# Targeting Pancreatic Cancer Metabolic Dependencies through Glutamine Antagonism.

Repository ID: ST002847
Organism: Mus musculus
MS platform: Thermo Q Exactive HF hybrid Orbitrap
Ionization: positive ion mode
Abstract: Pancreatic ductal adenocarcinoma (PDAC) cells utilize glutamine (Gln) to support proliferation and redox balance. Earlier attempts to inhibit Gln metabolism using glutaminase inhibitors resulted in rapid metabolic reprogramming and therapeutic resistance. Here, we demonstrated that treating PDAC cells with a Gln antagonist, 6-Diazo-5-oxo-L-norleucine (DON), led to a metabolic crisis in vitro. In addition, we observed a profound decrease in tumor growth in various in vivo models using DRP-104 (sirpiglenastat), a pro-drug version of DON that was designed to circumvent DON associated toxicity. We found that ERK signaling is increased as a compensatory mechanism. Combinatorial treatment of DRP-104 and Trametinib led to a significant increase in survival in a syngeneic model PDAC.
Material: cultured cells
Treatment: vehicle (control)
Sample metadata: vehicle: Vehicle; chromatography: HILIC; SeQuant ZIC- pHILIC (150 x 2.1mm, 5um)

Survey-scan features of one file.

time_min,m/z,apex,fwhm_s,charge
6.42,178.0530,3.2e4,17,-
6.44,218.1382,1.3e5,20,-
6.44,617.3592,1.1e5,29,-
6.46,166.0722,1.3e5,22,-
6.46,121.9646,6.3e4,5,-
6.49,132.0655,1.1e5,37,-
6.49,336.1796,3.5e4,12,-
6.49,446.1668,3.0e4,29,-
6.51,90.0554,1.6e5,22,-
6.51,74.0607,8.0e4,11,-
6.51,280.1326,3.8e4,29,-
6.51,276.1258,3.1e4,27,-
6.53,88.0761,8.7e4,19,-
6.53,100.0396,4.4e4,22,-
6.55,241.1542,1.3e5,33,-
6.55,112.1123,4.8e4,14,-
6.58,192.0863,5.6e4,21,-
6.58,212.2079,4.4e4,10,-
6.58,96.0447,3.0e4,107,-
6.60,763.5963,7.4e4,53,-
6.60,228.1225,4.0e4,65,-
6.60,315.2997,3.6e4,62,-
6.60,217.1067,3.5e4,69,-
6.60,289.0401,3.5e4,20,-
6.60,113.1075,3.4e4,123,-
6.60,186.0760,2.9e4,26,-
6.63,111.0555,4.8e4,37,-
6.63,229.1543,3.4e4,17,-
6.65,158.0810,5.4e4,21,-
6.65,146.1173,3.2e4,23,-
6.67,78.0695,1.1e5,16,-
6.67,228.2069,4.7e4,51,-
6.67,422.1827,3.1e4,48,-
6.70,194.0843,1.7e5,111,1
6.70,255.1444,1.1e5,32,-
6.70,214.1009,5.5e4,11,-
6.70,478.1447,5.4e4,18,-
6.70,267.0582,4.2e4,14,-
6.70,215.0476,4.1e4,14,-
6.70,187.1074,3.5e4,24,-
6.70,121.9400,3.1e4,14,-
6.72,174.0759,3.8e4,22,-
6.72,255.2424,3.4e4,18,-
6.75,78.0695,1.4e5,7,-
6.75,175.1076,1.1e5,24,-
6.75,245.0763,8.9e4,16,-
6.75,212.8270,5.5e4,49,-
6.75,176.0918,3.2e4,13,-
6.77,212.1503,1.6e5,36,-
6.77,78.0576,1.4e5,15,-
6.77,122.0066,1.4e5,11,-
6.77,78.0802,1.2e5,20,-
6.77,120.1043,5.9e4,18,-
6.77,187.1268,3.6e4,112,-
6.77,141.1384,3.4e4,20,-
6.77,124.0393,3.0e4,36,-
6.79,158.0897,1.9e5,15,-
6.79,144.0807,1.8e5,18,-
6.79,78.0587,1.6e5,11,-
6.79,787.6651,1.6e5,220,-
6.79,149.0596,1.4e5,18,-
6.79,78.0806,1.3e5,15,-
6.79,114.0727,9.7e4,18,-
6.79,110.0779,6.7e4,16,-
6.79,128.1074,5.2e4,19,-
6.79,121.0778,4.3e4,14,-
6.79,220.0768,3.6e4,21,-
6.79,210.0499,3.4e4,11,-
6.79,127.0502,3.1e4,12,-
6.81,115.0866,1.8e5,12,-
6.81,78.0689,1.4e5,8,-
6.81,121.9811,1.3e5,8,-
6.81,91.0546,1.3e5,19,-
6.81,131.0490,1.1e5,19,-
6.81,83.0609,7.4e4,15,-
6.81,516.3125,6.1e4,23,-
6.81,294.1539,3.7e4,27,-
6.84,121.9577,1.7e5,8,-
6.84,78.0561,1.6e5,7,-
6.84,78.0789,1.5e5,7,-
6.84,152.1074,1.5e5,20,-
6.84,121.9796,1.4e5,7,-
6.84,122.0015,1.4e5,7,-
6.84,303.1268,9.0e4,14,-
6.84,178.1175,8.9e4,14,-
6.84,199.1160,8.5e4,15,-
6.84,98.0779,8.2e4,17,-
6.84,78.0885,7.0e4,13,-
6.84,147.9835,6.9e4,62,-
6.84,121.9380,5.2e4,14,-
6.84,120.1052,4.9e4,9,-
6.84,93.8177,4.3e4,25,-
6.84,78.0521,4.1e4,21,-
6.84,380.1723,3.8e4,21,-
6.84,828.6798,3.7e4,12,-
6.84,121.9754,3.6e4,17,-
6.84,396.1677,3.1e4,51,-
6.86,121.9605,1.9e5,15,-
6.86,122.0042,1.7e5,7,-
6.86,212.0383,1.7e5,28,-
